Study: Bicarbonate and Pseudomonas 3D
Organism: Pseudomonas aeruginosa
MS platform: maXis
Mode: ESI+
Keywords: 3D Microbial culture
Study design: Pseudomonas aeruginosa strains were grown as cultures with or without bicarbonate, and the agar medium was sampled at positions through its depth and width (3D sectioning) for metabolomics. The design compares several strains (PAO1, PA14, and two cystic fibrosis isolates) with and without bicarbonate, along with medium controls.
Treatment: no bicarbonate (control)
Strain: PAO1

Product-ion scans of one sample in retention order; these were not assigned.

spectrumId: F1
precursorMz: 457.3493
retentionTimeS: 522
peaks:
- [457.351, 100]
- [446.756, 12]
- [361.298, 12]
- [288.987, 14]
- [249.081, 13]
- [196.128, 11]
- [177.131, 11]
- [161.136, 11]
- [147.043, 11]
- [140.120, 17]

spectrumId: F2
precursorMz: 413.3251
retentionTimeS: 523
peaks:
- [413.323, 100]
- [411.286, 17]
- [383.210, 12]
- [273.222, 11]
- [217.207, 12]
- [217.020, 11]
- [206.092, 12]
- [203.183, 11]
- [113.131, 12]
- [97.064, 11]

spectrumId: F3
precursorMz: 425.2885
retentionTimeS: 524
peaks:
- [425.286, 100]
- [377.882, 15]
- [326.309, 18]
- [324.324, 31]
- [265.156, 13]
- [171.916, 15]
- [132.103, 13]
- [117.992, 14]
- [109.112, 14]
- [109.098, 12]

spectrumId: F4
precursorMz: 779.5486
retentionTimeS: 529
peaks:
- [779.545, 100]
- [551.248, 10]
- [393.267, 10]
- [383.213, 10]
- [376.299, 9]
- [184.073, 52]
- [164.917, 9]
- [146.980, 9]
- [135.108, 11]
- [125.069, 9]

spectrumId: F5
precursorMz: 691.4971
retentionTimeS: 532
peaks:
- [691.495, 100]
- [421.247, 7]
- [393.267, 7]
- [390.257, 7]
- [377.264, 12]
- [335.220, 7]
- [315.196, 7]
- [185.079, 7]
- [184.076, 19]
- [155.167, 7]

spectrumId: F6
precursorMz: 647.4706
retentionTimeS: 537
peaks:
- [647.467, 100]
- [522.496, 17]
- [492.877, 19]
- [333.274, 23]
- [333.185, 16]
- [327.319, 15]
- [316.966, 16]
- [307.187, 14]
- [189.014, 14]
- [162.996, 15]

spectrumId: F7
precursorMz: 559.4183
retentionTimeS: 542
peaks:
- [559.416, 100]
- [557.370, 15]
- [418.351, 13]
- [397.417, 14]
- [345.252, 15]
- [333.278, 14]
- [307.219, 13]
- [265.108, 13]
- [171.000, 21]
- [81.073, 15]

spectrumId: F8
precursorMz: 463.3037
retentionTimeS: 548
peaks:
- [463.300, 55]
- [461.330, 62]
- [417.317, 52]
- [351.174, 52]
- [214.265, 51]
- [187.117, 54]
- [167.035, 53]
- [123.079, 49]
- [98.072, 48]
- [81.069, 100]

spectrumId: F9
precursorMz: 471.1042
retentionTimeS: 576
peaks:
- [471.108, 24]
- [406.406, 12]
- [301.153, 13]
- [290.316, 10]
- [286.034, 14]
- [173.117, 14]
- [172.116, 100]
- [135.113, 10]
- [116.053, 80]
- [108.049, 10]

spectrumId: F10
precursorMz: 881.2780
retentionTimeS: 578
peaks:
- [475.096, 14]
- [474.103, 24]
- [473.704, 4]
- [473.103, 53]
- [472.109, 23]
- [471.105, 100]
- [417.343, 4]
- [333.055, 4]
- [305.982, 10]
- [172.113, 8]

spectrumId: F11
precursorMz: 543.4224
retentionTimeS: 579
peaks:
- [543.421, 100]
- [503.468, 16]
- [311.291, 19]
- [309.190, 11]
- [242.190, 11]
- [219.109, 11]
- [179.075, 12]
- [177.115, 14]
- [125.082, 12]
- [124.088, 11]

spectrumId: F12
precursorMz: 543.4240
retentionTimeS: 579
peaks:
- [543.420, 100]
- [408.349, 11]
- [407.133, 12]
- [270.243, 11]
- [264.270, 12]
- [263.160, 18]
- [242.184, 13]
- [165.112, 12]
- [137.133, 11]
- [98.111, 11]

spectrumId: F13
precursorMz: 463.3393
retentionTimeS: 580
peaks:
- [306.282, 66]
- [271.208, 65]
- [210.055, 68]
- [195.130, 64]
- [191.067, 76]
- [184.075, 100]
- [183.179, 71]
- [175.079, 67]
- [105.070, 79]
- [82.990, 61]

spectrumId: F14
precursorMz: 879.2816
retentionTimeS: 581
peaks:
- [605.545, 7]
- [527.301, 7]
- [474.113, 14]
- [473.106, 20]
- [472.113, 13]
- [471.105, 100]
- [463.305, 6]
- [437.154, 6]
- [305.982, 6]
- [87.059, 6]

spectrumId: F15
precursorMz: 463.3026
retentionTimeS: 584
peaks:
- [463.301, 74]
- [461.353, 100]
- [425.180, 43]
- [416.377, 41]
- [383.377, 43]
- [341.055, 56]
- [321.163, 41]
- [225.105, 48]
- [147.118, 41]
- [145.104, 42]

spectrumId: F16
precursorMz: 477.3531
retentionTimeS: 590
peaks:
- [477.359, 97]
- [475.377, 62]
- [475.362, 55]
- [475.345, 100]
- [387.341, 47]
- [256.264, 64]
- [153.052, 69]
- [109.068, 48]
- [99.042, 50]
- [81.071, 47]

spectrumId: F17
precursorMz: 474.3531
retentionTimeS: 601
peaks:
- [474.353, 18]
- [362.226, 25]
- [362.198, 31]
- [361.190, 75]
- [305.132, 100]
- [250.074, 22]
- [249.071, 26]
- [172.116, 16]
- [118.048, 14]
- [116.052, 20]

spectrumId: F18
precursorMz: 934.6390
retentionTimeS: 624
peaks:
- [749.426, 100]
- [695.370, 36]
- [694.374, 36]
- [693.358, 35]
- [638.304, 61]
- [637.305, 62]
- [581.240, 60]
- [527.302, 54]
- [471.239, 38]
- [415.175, 41]

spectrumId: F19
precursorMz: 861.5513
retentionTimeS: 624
peaks:
- [675.350, 31]
- [583.365, 24]
- [581.231, 42]
- [563.222, 25]
- [528.305, 46]
- [527.299, 85]
- [472.246, 49]
- [471.238, 70]
- [416.179, 47]
- [415.175, 100]

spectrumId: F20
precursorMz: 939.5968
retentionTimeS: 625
peaks:
- [939.601, 100]
- [935.640, 10]
- [807.513, 6]
- [694.364, 15]
- [584.362, 9]
- [581.243, 8]
- [527.302, 9]
- [472.233, 9]
- [209.076, 6]
- [208.893, 6]

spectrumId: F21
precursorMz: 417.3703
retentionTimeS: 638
peaks:
- [417.364, 22]
- [415.286, 10]
- [350.198, 17]
- [321.159, 23]
- [309.156, 10]
- [308.161, 15]
- [251.083, 100]
- [223.084, 18]
- [175.126, 10]
- [116.059, 14]

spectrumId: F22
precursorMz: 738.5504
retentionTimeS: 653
peaks:
- [738.549, 100]
- [601.523, 12]
- [443.389, 10]
- [265.283, 11]
- [260.167, 15]
- [184.073, 41]
- [164.008, 17]
- [162.912, 11]
- [144.079, 16]
- [97.100, 11]

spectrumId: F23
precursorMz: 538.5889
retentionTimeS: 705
peaks:
- [538.584, 100]
- [536.606, 61]
- [536.328, 28]
- [407.388, 23]
- [373.238, 26]
- [282.280, 26]
- [198.220, 20]
- [189.095, 20]
- [133.103, 21]
- [107.090, 21]

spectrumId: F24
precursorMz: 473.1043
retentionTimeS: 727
peaks:
- [473.102, 49]
- [471.409, 30]
- [471.336, 22]
- [471.103, 31]
- [470.395, 29]
- [286.036, 26]
- [208.077, 24]
- [174.125, 21]
- [172.116, 100]
- [116.052, 49]

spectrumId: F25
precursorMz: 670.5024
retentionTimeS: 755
peaks:
- [670.501, 100]
- [668.532, 12]
- [667.525, 13]
- [614.514, 13]
- [559.386, 14]
- [442.301, 11]
- [371.153, 12]
- [250.180, 12]
- [247.184, 12]
- [173.080, 12]

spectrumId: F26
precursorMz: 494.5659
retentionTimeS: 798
peaks:
- [494.570, 100]
- [439.706, 11]
- [397.358, 12]
- [345.234, 13]
- [328.047, 13]
- [303.132, 10]
- [257.978, 10]
- [205.109, 12]
- [95.083, 11]
- [65.969, 12]

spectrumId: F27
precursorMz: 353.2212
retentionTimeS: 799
peaks:
- [254.142, 13]
- [232.126, 10]
- [231.150, 16]
- [230.141, 100]
- [189.113, 13]
- [184.069, 11]
- [149.070, 11]
- [148.120, 10]
- [148.087, 88]
- [124.087, 33]

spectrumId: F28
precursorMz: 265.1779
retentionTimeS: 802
peaks:
- [235.930, 11]
- [210.928, 12]
- [193.111, 14]
- [165.114, 100]
- [149.089, 11]
- [148.087, 51]
- [124.089, 21]
- [106.069, 15]
- [105.070, 13]
- [83.063, 12]
